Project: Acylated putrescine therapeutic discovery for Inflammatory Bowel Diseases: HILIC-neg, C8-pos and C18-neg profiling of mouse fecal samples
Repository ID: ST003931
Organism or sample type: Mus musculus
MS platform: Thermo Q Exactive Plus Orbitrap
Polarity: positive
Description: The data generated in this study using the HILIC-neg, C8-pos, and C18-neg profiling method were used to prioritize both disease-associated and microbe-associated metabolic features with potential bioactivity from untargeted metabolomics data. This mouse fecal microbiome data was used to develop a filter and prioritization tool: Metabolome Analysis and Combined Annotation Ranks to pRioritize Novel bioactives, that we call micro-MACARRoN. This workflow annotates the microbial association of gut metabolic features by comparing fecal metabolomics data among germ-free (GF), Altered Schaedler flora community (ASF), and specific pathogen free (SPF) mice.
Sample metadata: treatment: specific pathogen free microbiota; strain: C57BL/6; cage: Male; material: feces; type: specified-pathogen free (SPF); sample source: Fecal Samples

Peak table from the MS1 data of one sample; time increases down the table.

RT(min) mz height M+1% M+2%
9.60 676.530 2.6e5 42 -
9.60 802.518 5.4e5 143 -
9.60 698.630 2.8e5 47 -
9.61 720.613 4.1e5 44 -
9.61 808.663 2.4e5 46 -
9.61 913.235 2.3e5 164 -
9.64 787.669 9.0e5 48 15
9.64 635.501 7.1e5 45 10
9.64 341.305 3.7e5 22 -
9.65 603.524 2.7e5 - -
9.65 580.603 3.1e5 37 -
9.65 721.593 2.1e5 - -
9.66 596.561 1.1e6 37 9
9.66 610.577 4.5e5 40 -
9.66 266.284 3.6e5 21 -
9.66 746.627 3.8e5 54 -
9.66 617.491 3.5e5 36 -
9.66 724.646 2.2e5 48 -
9.67 852.690 1.1e6 54 16
9.67 830.708 7.2e5 53 18
9.68 813.685 1.0e6 52 15
9.68 626.590 3.2e5 46 -
9.68 640.624 5.3e5 - -
9.68 662.606 5.2e5 46 -
9.69 641.627 2.4e5 25 -
9.72 620.598 2.8e5 40 -
9.72 860.718 3.7e5 - -
9.72 768.602 2.3e5 - -
9.73 686.656 1.2e6 18 -
9.73 600.572 5.6e5 41 -
9.73 612.574 4.1e5 45 -
9.74 536.438 3.4e5 48 -
9.74 882.700 3.2e5 61 -
9.74 567.456 4.9e5 45 -
9.74 604.602 4.4e5 42 -
9.75 722.605 4.3e5 45 -
9.75 652.624 3.7e5 53 -
9.75 667.643 2.5e5 - -
9.75 861.721 2.1e5 - -
9.75 640.587 1.0e6 45 8
9.75 813.567 4.1e5 - -
9.75 674.605 3.9e5 - -
9.76 645.543 1.2e6 47 9
9.76 666.639 5.9e5 - -
9.76 688.621 4.4e5 57 -
9.76 710.667 3.3e5 49 12
9.76 850.674 3.1e5 57 -
9.76 814.571 2.5e5 - -
9.77 613.406 2.1e5 43 -
9.77 950.930 7.7e5 163 -
9.77 956.606 2.4e5 167 -
9.78 732.648 3.7e5 46 -
9.79 686.607 3.8e5 44 -
9.79 664.624 3.5e5 43 -
9.79 627.533 2.9e5 50 -
9.80 630.618 3.3e5 41 -
9.80 696.650 3.7e5 52 -
9.80 718.632 3.2e5 48 16
9.81 648.573 5.2e5 47 12
9.81 579.571 2.5e5 48 -
9.82 751.564 3.7e5 57 -
9.82 746.607 2.8e5 52 18
9.82 596.598 6.8e5 45 9
9.82 734.628 2.8e5 49 -
9.84 753.582 6.0e5 53 17
9.84 573.522 3.4e5 41 -
9.84 801.684 2.4e5 48 -
9.85 624.629 6.6e5 52 11
9.85 646.611 6.2e5 45 -
9.87 570.525 4.0e5 42 -
9.87 575.480 3.2e5 42 -
9.87 719.595 3.1e5 - -
9.89 714.639 4.4e5 48 -
9.89 676.621 3.7e5 42 -
9.89 654.639 3.3e5 50 -
9.89 622.613 1.3e6 43 -
9.89 644.595 5.3e5 48 -
9.89 671.558 4.9e5 44 10
9.89 666.603 3.5e5 44 -
9.91 896.716 4.9e5 57 16
9.91 874.734 4.6e5 60 19
9.91 672.626 3.0e5 44 -
9.91 706.609 2.6e5 48 -
9.91 650.644 3.9e5 41 -
9.93 698.665 9.7e5 55 -
9.94 720.648 9.9e5 49 14
9.94 508.509 4.3e5 38 -
9.95 487.449 4.6e5 - -
9.95 740.655 2.7e5 58 -
9.95 465.467 1.1e6 31 6
9.95 658.611 4.2e5 50 -
9.96 688.621 1.1e6 45 -
9.96 666.639 9.1e5 - -
9.96 636.629 4.0e5 48 -
9.96 656.582 3.6e5 45 -
9.97 667.643 4.5e5 - -
9.97 702.637 3.2e5 49 15
9.97 546.524 3.1e5 38 -
9.97 680.655 2.7e5 52 17
9.98 685.412 6.1e5 46 16
